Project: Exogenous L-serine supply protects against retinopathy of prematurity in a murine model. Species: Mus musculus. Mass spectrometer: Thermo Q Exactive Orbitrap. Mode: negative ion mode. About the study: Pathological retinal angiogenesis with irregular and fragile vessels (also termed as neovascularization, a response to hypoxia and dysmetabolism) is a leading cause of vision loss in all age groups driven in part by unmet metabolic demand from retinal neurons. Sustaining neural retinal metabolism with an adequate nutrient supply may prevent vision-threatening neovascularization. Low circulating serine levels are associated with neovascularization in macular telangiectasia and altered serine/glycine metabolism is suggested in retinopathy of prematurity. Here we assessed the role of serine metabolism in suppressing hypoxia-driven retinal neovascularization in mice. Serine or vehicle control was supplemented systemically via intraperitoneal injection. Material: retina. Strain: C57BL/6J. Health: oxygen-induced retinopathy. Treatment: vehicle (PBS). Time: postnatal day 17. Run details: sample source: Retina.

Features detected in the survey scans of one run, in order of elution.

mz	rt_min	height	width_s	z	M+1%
178.0608	1.34	8.5e4	15	-	-
203.0924	1.34	8.4e4	133	-	-
126.0294	1.34	8.2e4	5	-	-
140.0451	1.34	8.1e4	9	-	-
193.0716	1.34	7.5e4	77	-	-
165.0404	1.34	7.0e4	7	-	-
176.0451	1.34	6.8e4	5	-	-
205.0717	1.34	6.8e4	46	-	-
153.0291	1.34	6.7e4	7	-	-
151.0498	1.34	6.3e4	5	-	-
135.0186	1.34	6.3e4	5	-	-
177.0403	1.34	6.2e4	5	-	-
203.0561	1.34	6.0e4	5	-	-
94.0286	1.34	5.9e4	58	-	-
110.0233	1.34	5.8e4	5	-	-
114.0183	1.34	5.6e4	8	-	-
149.0342	1.34	5.6e4	5	-	-
168.0400	1.34	5.3e4	8	-	-
158.0345	1.34	5.3e4	29	-	-
141.0290	1.34	5.1e4	8	-	-
180.0764	1.34	4.9e4	97	-	-
180.0401	1.34	4.8e4	9	-	-
218.0670	1.34	4.7e4	34	-	-
97.0030	1.34	4.6e4	5	-	-
119.0349	1.34	4.6e4	117	-	-
123.0298	1.34	4.6e4	61	-	-
189.0403	1.34	4.5e4	7	-	-
190.0608	1.34	4.3e4	12	-	-
167.0559	1.34	4.3e4	15	-	-
154.0607	1.34	4.2e4	58	-	-
93.0194	1.34	4.2e4	5	-	-
162.0294	1.34	4.2e4	24	-	-
220.0826	1.34	4.1e4	16	-	-
207.0511	1.34	4.0e4	9	-	-
185.0454	1.34	3.8e4	70	-	-
206.0670	1.34	3.6e4	9	-	-
221.0667	1.34	3.6e4	7	-	-
219.0875	1.34	3.5e4	22	-	-
136.0138	1.34	3.5e4	9	-	-
217.0718	1.34	3.5e4	40	-	-
155.0448	1.34	3.4e4	8	-	-
212.0564	1.34	3.3e4	26	-	-
216.0514	1.34	3.2e4	8	-	-
186.0407	1.34	3.1e4	36	-	-
156.9392	1.34	3.1e4	94	-	-
244.0827	1.34	2.9e4	15	-	-
230.0671	1.34	2.8e4	57	-	-
192.0512	1.34	2.8e4	15	-	-
162.0405	1.34	2.7e4	15	-	-
234.0984	1.34	2.6e4	52	-	-
203.0672	1.34	2.5e4	57	-	-
204.0513	1.34	2.5e4	33	-	-
96.0190	1.34	2.5e4	36	-	-
144.0189	1.34	2.4e4	13	-	-
125.0454	1.34	2.3e4	12	-	-
245.0780	1.34	2.2e4	24	-	-
121.0029	1.34	2.0e4	66	-	-
128.0338	1.34	2.0e4	15	-	-
215.0562	1.34	2.0e4	12	-	-
143.0470	1.34	2.0e4	49	-	-
195.0873	1.34	2.0e4	36	-	-
163.0498	1.34	2.0e4	15	-	-
183.0509	1.34	1.9e4	13	-	-
150.0407	1.34	1.9e4	11	-	-
129.0315	1.34	1.8e4	26	-	-
258.0985	1.34	1.8e4	57	-	-
260.1142	1.34	1.7e4	20	-	-
271.0938	1.34	1.6e4	90	-	-
85.0031	1.34	1.4e4	15	-	-
254.0784	1.34	1.3e4	7	-	-
186.0851	1.34	1.3e4	8	-	-
257.0781	1.34	1.2e4	24	-	-
159.0297	1.37	5.6e4	87	-	-
574.9185	1.37	1.3e4	8	-	-
213.0768	1.39	3.1e4	87	-	-
313.1737	1.39	1.4e4	13	-	-
201.0961	1.39	1.2e4	12	-	-
238.1086	1.39	1.1e4	11	-	-
78.3846	1.41	2.2e4	39	-	-
284.1254	1.43	1.8e4	20	-	-
134.8638	1.43	1.5e4	8	-	-
163.1113	1.43	1.4e4	49	-	-
327.1899	1.43	1.4e4	8	-	-
124.0583	1.48	2.7e4	82	-	-
121.0270	1.48	1.9e4	36	-	-
99.0550	1.48	1.9e4	83	-	-
211.0805	1.48	1.8e4	42	-	-
103.0289	1.48	1.8e4	58	-	-
291.1101	1.48	1.8e4	19	-	-
184.0695	1.48	1.5e4	10	-	-
684.2094	1.48	1.4e4	10	-	-
265.1197	1.48	1.2e4	24	-	-
254.1035	1.50	1.9e4	78	-	-
134.9716	1.50	1.5e4	42	-	-
83.0100	1.52	1.9e4	70	-	-
96.9835	1.52	1.7e4	48	-	-
221.8583	1.52	1.5e4	13	-	-
93.0275	1.55	2.4e4	40	-	-
233.1534	1.55	2.3e4	70	-	-
244.1191	1.55	2.2e4	77	-	-
100.6800	1.55	2.1e4	9	-	-
134.0419	1.55	1.8e4	35	-	-
158.0583	1.55	1.6e4	29	-	-
213.0961	1.55	1.5e4	11	-	-
69.8910	1.55	1.3e4	41	-	-
684.2221	1.55	1.2e4	8	-	-
827.9134	1.55	1.2e4	8	-	-
121.0281	1.57	1.8e4	46	-	-
88.4893	1.57	1.7e4	13	-	-
166.0971	1.57	1.6e4	36	-	-
227.0925	1.57	1.5e4	12	-	-
150.0487	1.57	1.3e4	48	-	-
216.0513	1.59	1.2e4	34	-	-
84.7062	1.61	2.5e4	16	-	-
204.9333	1.61	1.5e4	38	-	-
629.2483	1.61	1.4e4	9	-	-
191.0753	1.61	1.4e4	23	-	-
100.6804	1.61	1.4e4	57	-	-
235.9738	1.61	1.3e4	9	-	-
187.2155	1.61	1.2e4	61	-	-
107.0549	1.63	4.4e4	36	-	-
107.0153	1.63	3.4e4	11	-	-
83.0374	1.66	1.7e4	36	-	-
192.0764	1.68	2.4e4	32	-	-
156.0301	1.68	1.4e4	18	-	-
161.0535	1.68	1.3e4	12	-	-
109.0599	1.68	1.3e4	77	-	-
148.0865	1.68	1.2e4	18	-	-
155.0447	1.70	1.5e4	11	-	-
82.0479	1.70	1.3e4	16	-	-
162.0488	1.70	1.3e4	16	-	-
132.0828	1.70	1.1e4	11	-	-
323.1674	1.72	1.5e4	17	-	-
137.0261	1.72	1.3e4	54	-	-
212.8334	1.75	1.8e4	45	-	-
214.8315	1.75	1.5e4	44	-	-
217.8345	1.75	1.5e4	19	-	-
133.9981	1.77	1.9e4	91	-	-
168.0399	1.79	1.7e4	9	-	-
85.0031	1.79	1.2e4	26	-	-
180.0400	1.81	1.6e4	33	-	-
135.9436	1.81	1.5e4	32	-	-
194.0557	1.81	1.4e4	11	-	-
221.0666	1.81	1.2e4	13	-	-
219.0986	1.81	1.2e4	13	-	-
165.0654	1.83	1.1e4	22	-	-
221.1030	1.88	1.4e4	28	-	-
132.0300	1.88	1.4e4	25	-	-
327.1896	1.88	1.2e4	10	-	-
156.9427	1.92	2.3e4	29	-	-
277.0004	1.92	1.3e4	13	-	-
256.9599	1.92	1.2e4	7	-	-
336.8972	1.94	3.6e4	18	-	-
310.9009	1.94	3.3e4	18	-	-
84.7066	1.94	2.3e4	17	-	-
134.8634	1.94	1.7e4	50	-	-
241.1194	1.94	1.6e4	45	-	-
178.9823	1.94	1.6e4	54	-	-
139.0056	1.94	1.6e4	82	-	-
162.0532	1.94	1.5e4	14	-	-
153.0767	1.94	1.3e4	21	-	-
313.1741	1.94	1.3e4	18	-	-
91.0123	1.94	1.2e4	16	-	-
221.0294	1.94	1.2e4	8	-	-
94.0398	1.96	3.6e4	68	-	-
231.0874	1.96	1.3e4	49	-	-
280.1305	1.96	1.2e4	18	-	-
205.0828	1.99	1.6e4	17	-	-
82.9529	1.99	1.3e4	29	-	-
171.0297	1.99	1.3e4	20	-	-
184.0694	1.99	1.3e4	47	-	-
235.9739	1.99	1.2e4	16	-	-
84.0442	2.01	4.4e4	92	-	-
221.8659	2.01	1.8e4	24	-	-
96.9835	2.01	1.7e4	42	-	-
69.9171	2.01	1.6e4	63	-	-
280.0939	2.01	1.5e4	33	-	-
247.0936	2.01	1.3e4	32	-	-
906.1128	2.01	1.2e4	13	-	-
192.0512	2.03	1.5e4	16	-	-
209.0568	2.05	1.3e4	12	-	-
156.0300	2.05	1.3e4	13	-	-
219.0986	2.05	1.2e4	9	-	-
236.0929	2.05	1.1e4	29	-	-
82.0479	2.07	1.5e4	5	-	-
226.0914	2.07	1.5e4	57	-	-
258.0985	2.07	1.5e4	63	-	-
195.0873	2.07	1.5e4	45	-	-
206.1033	2.07	1.4e4	24	-	-
125.0535	2.07	1.4e4	58	-	-
115.0288	2.10	6.9e4	125	-	-
148.0865	2.10	1.3e4	40	-	-
158.0582	2.10	1.2e4	18	-	-
91.0445	2.10	1.2e4	12	-	-
172.0865	2.10	1.2e4	12	-	-
183.0101	2.14	1.7e4	35	-	-
97.0506	2.14	1.4e4	13	-	-
109.0030	2.14	1.4e4	12	-	-
281.1145	2.14	1.4e4	46	-	-
291.1101	2.14	1.2e4	11	-	-
